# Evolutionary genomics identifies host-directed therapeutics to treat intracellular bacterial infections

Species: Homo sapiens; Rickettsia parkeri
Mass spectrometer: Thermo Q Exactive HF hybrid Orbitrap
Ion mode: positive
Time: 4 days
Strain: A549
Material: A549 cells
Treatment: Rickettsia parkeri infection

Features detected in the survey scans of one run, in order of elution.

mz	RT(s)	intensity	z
824.614	351	1.0e7	1
816.626	351	2.7e6	-
1534.098	351	2.5e6	1
1472.097	351	1.8e6	-
745.623	351	1.7e6	-
785.589	351	1.5e6	-
1462.080	352	9.3e6	1
1542.145	352	4.7e6	1
850.632	352	2.5e6	-
1456.076	352	2.1e6	-
1490.095	352	2.0e6	-
1494.083	352	5.0e6	1
1528.129	352	3.5e6	1
1483.930	352	1.5e6	-
1559.104	353	3.8e6	-
869.674	353	2.4e6	1
759.572	353	1.6e6	-
767.332	353	1.4e6	-
718.923	353	1.1e6	-
1436.148	353	3.6e6	1
657.582	353	2.5e6	-
768.175	353	2.1e6	-
1507.088	353	1.6e6	-
629.542	353	1.5e6	-
1581.168	353	7.2e6	-
935.642	353	6.7e6	-
768.949	353	1.7e6	-
1560.106	354	2.0e6	-
769.762	354	1.9e6	-
768.159	354	1.6e6	-
757.558	354	1.5e6	-
1556.193	354	1.1e7	-
863.635	354	6.3e6	1
1462.153	354	5.2e6	1
917.610	354	2.8e6	-
855.658	354	2.4e6	1
1520.101	354	2.2e6	1
1497.113	354	2.0e6	-
1536.987	354	1.3e6	-
301.786	355	4.8e6	-
936.644	355	2.4e6	-
769.475	355	2.4e6	-
744.232	355	1.8e6	-
1564.169	355	6.6e6	1
1562.123	355	2.7e6	1
603.534	356	7.2e6	1
1519.192	356	4.8e6	-
1566.211	356	4.1e6	1
608.525	356	2.3e6	-
744.959	356	2.1e6	-
770.997	356	1.4e6	-
1480.168	356	2.6e6	1
520.509	356	1.8e6	-
721.689	356	3.5e6	-
1540.205	357	1.1e7	-
720.256	357	2.6e6	-
1535.106	357	2.0e6	-
1571.214	357	1.9e6	-
1438.124	357	5.6e6	1
777.608	357	4.3e6	-
742.572	357	2.2e6	-
1568.220	357	2.0e6	-
702.542	357	1.7e6	-
1533.203	358	1.2e7	-
538.539	358	6.1e6	-
1522.202	358	3.3e6	-
1263.829	358	3.2e6	-
1496.192	358	3.0e6	-
720.942	358	3.9e6	1
824.646	358	2.7e6	-
800.574	358	1.9e6	-
540.535	358	4.8e6	1
804.574	358	3.4e6	1
720.224	358	2.2e6	-
1470.199	358	2.0e6	-
843.593	359	5.3e6	-
1507.186	359	5.2e6	1
724.602	359	4.1e6	-
1446.128	360	1.2e7	1
1444.071	360	2.3e6	1
820.582	360	2.0e6	-
586.528	360	1.7e6	-
1534.206	360	6.1e6	1
1496.120	360	5.0e6	1
1561.219	360	2.5e6	-
1384.039	360	2.5e6	-
1520.110	360	1.8e6	1
842.590	360	1.0e7	-
327.078	360	2.1e6	-
1538.152	361	4.2e6	1
1502.087	361	3.6e6	1
708.511	361	3.3e6	-
748.801	361	1.6e6	-
1409.052	361	1.2e7	1
1522.150	361	1.0e7	1
1342.926	361	1.0e7	1
1560.220	361	8.3e6	-
1512.132	361	3.8e6	1
736.544	361	3.2e6	-
1470.090	362	8.8e6	1
746.234	362	7.7e6	-
746.961	362	6.2e6	-
1548.216	362	4.3e6	-
740.940	362	2.6e6	-
373.045	362	2.0e6	-
373.057	362	1.8e6	-
373.296	362	1.7e6	-
520.508	362	1.3e6	-
373.307	362	1.2e6	-
846.638	362	2.1e6	-
1488.107	362	1.7e6	-
363.289	362	1.3e6	-
766.579	363	6.7e6	-
746.220	363	5.5e6	-
585.524	363	4.7e6	-
747.760	363	6.8e6	1
745.432	363	6.2e6	1
1478.090	363	5.7e6	1
1496.219	363	4.4e6	-
1502.169	363	3.2e6	-
803.626	363	2.6e6	-
847.726	363	1.7e6	-
1435.064	364	2.2e6	-
828.668	364	4.9e6	-
827.666	365	5.5e6	-
1549.174	365	2.4e6	-
715.547	365	2.3e6	-
1528.182	365	2.0e6	-
1547.231	365	7.2e6	-
804.661	365	2.2e6	-
934.638	365	2.7e6	-
774.011	365	1.8e6	-
785.624	366	9.9e6	-
541.539	366	1.9e6	-
782.569	366	6.0e6	1
773.840	366	2.4e6	1
1592.227	366	2.2e6	-
1504.196	366	1.8e6	-
735.573	366	1.6e6	-
873.742	366	1.3e6	-
676.528	367	7.9e6	1
820.583	367	4.1e6	1
714.543	367	4.1e6	-
771.386	367	2.8e6	-
1556.226	367	2.5e6	1
1529.198	367	1.9e6	-
520.509	367	1.5e6	-
859.726	367	1.5e6	-
773.246	367	1.3e6	-
805.577	367	1.1e6	-
810.637	367	1.0e7	1
540.535	367	4.1e6	-
706.537	367	2.3e6	-
830.589	367	2.0e6	-
720.554	367	1.7e6	-
1594.250	367	1.7e6	-
830.676	367	2.9e6	1
1567.209	367	2.5e6	-
1554.208	367	2.0e6	1
1506.215	368	3.0e6	1
1530.214	368	2.8e6	-
914.663	368	2.2e6	1
1505.203	368	1.7e6	-
781.591	368	1.5e6	-
392.228	368	1.4e6	-
805.664	368	9.8e5	-
1501.173	368	4.4e6	-
1447.094	368	3.4e6	-
724.527	368	1.8e6	-
759.609	369	1.1e7	-
1448.145	369	1.0e7	1
1584.231	369	8.9e6	1
1492.102	369	1.9e6	-
1503.169	369	1.8e6	-
605.550	369	9.7e5	-
339.289	369	3.3e6	-
809.625	369	2.3e6	-
609.529	369	1.2e6	-
658.541	370	9.5e6	1
1434.093	370	2.7e6	-
1583.214	370	1.6e6	-
737.616	370	1.5e6	-
1480.204	370	1.5e6	1
870.669	370	1.2e6	-
1430.095	370	7.5e6	-
847.641	370	4.4e6	-
808.622	370	3.4e6	-
1407.089	370	3.2e6	1
608.525	370	3.1e6	-
364.261	370	1.5e6	-
1591.190	370	1.5e6	-
702.879	370	1.2e6	-
733.557	371	1.1e7	-
561.524	371	9.8e6	1
1564.167	371	7.3e6	1
741.562	371	5.8e6	-
1472.110	371	4.8e6	1
462.298	371	3.5e6	-
803.663	371	2.5e6	-
1435.093	371	2.3e6	-
